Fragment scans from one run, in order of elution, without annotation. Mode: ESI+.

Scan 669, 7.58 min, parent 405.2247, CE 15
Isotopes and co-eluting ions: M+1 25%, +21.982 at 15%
strong (>30%): 405.2189
medium (5-30%): 376.1895 280.9642 258.0497 236.2036 367.1006 239.0281 389.2631 201.1274 341.1610 254.9830 131.0829 275.0426 149.1114 319.1066 244.1769 194.0201 179.1081 217.0919 135.0023 159.1154 248.0845

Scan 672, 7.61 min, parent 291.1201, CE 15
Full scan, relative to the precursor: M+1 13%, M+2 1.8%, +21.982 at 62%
strong (>30%): 272.1738 235.0094 252.0420 119.0864 184.0926 115.0552 166.9631 131.1307 140.0408 199.0284 157.1019 192.0781 234.1257 215.0693 225.1507 278.1506 191.0064 237.1131 137.9949 173.1186 209.0900 219.1368

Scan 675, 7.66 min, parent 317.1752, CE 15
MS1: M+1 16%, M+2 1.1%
strong (>30%): 184.8915 142.0779 149.1112 143.0865 166.9857 190.1212 116.0719 229.9085 200.1224 131.0902 225.1562 157.0882 232.9867 298.0620 302.0836 289.1940 211.0634 287.0783 235.0965 129.0161 147.0793 197.0993

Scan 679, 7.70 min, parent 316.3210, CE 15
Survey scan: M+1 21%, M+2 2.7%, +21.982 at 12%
strong (>30%): 316.3178 179.0735 135.0810 116.9326
medium (5-30%): 128.0498 290.9710 229.0536 194.1195 187.1133 274.8721 275.2459 196.1222 153.0716 201.1337 145.1009 154.8931 171.0005 238.1320 166.8988 260.2041 288.1720 133.0313

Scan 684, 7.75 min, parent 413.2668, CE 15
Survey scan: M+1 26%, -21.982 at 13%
strong (>30%): 173.1331 413.2665 261.0777 370.9921 393.0623 312.2963 199.1056 398.7680 344.1120 241.0368 377.7116 379.6682 337.0157 164.9169 213.0568 229.9548 185.0160 264.7419 337.6941
medium (5-30%): 270.7994 317.1790 124.0220

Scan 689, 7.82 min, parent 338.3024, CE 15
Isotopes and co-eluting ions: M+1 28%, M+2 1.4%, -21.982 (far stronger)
strong (>30%): 156.0977 329.1501 284.0191 280.8863 167.1934 322.3221 146.8461 253.8999 161.2073 326.6677 212.1590 331.1714 274.2179 215.0064 317.2025 214.9646 182.1499 323.3786 230.1920 260.9588 279.0004 110.1474

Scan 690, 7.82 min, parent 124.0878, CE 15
strong (>30%): 120.7537

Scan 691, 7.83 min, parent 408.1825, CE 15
strong (>30%): 274.1594 317.2104 367.1475 368.9536 147.0817 408.1876 408.1809 261.1497 163.1555 406.6615 129.0685 367.7371 366.1743 173.0972 181.0112 188.1206 260.0146 387.0856 215.1841

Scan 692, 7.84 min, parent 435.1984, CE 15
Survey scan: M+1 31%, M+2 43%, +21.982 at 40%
strong (>30%): 430.3160 119.0855 348.1430 432.7224 283.1992 329.0939 335.0207 259.0892 181.0134 149.0552 405.4249 177.9875 117.0743 390.2770 283.3408 202.9740 185.1319 303.1158 321.1657 322.6832 363.1174 319.0863

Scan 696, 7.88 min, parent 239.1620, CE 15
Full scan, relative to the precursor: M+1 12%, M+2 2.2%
strong (>30%): 107.0284 172.9934 139.0085 223.1809 165.0938 198.1011 210.1118 113.9406 225.0740 179.9193

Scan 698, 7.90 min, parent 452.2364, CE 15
strong (>30%): 291.0249 225.1638 229.0338 298.2725 119.0849 219.1246 293.1873 346.6569 217.0306 265.1190 295.1941 260.1711 160.9937 232.0702 279.2345 335.1644
medium (5-30%): 426.4890 187.0375 265.0990 367.1314 243.1483 409.4240

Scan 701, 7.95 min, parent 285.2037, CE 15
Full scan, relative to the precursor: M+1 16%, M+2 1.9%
strong (>30%): 115.0552 123.0963 197.0993 285.2040 157.1021 227.2016 272.0994 237.9639 118.0726 149.0712 121.0991 144.9805 228.1832 174.8643

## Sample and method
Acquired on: Waters SYNAPT G2-S
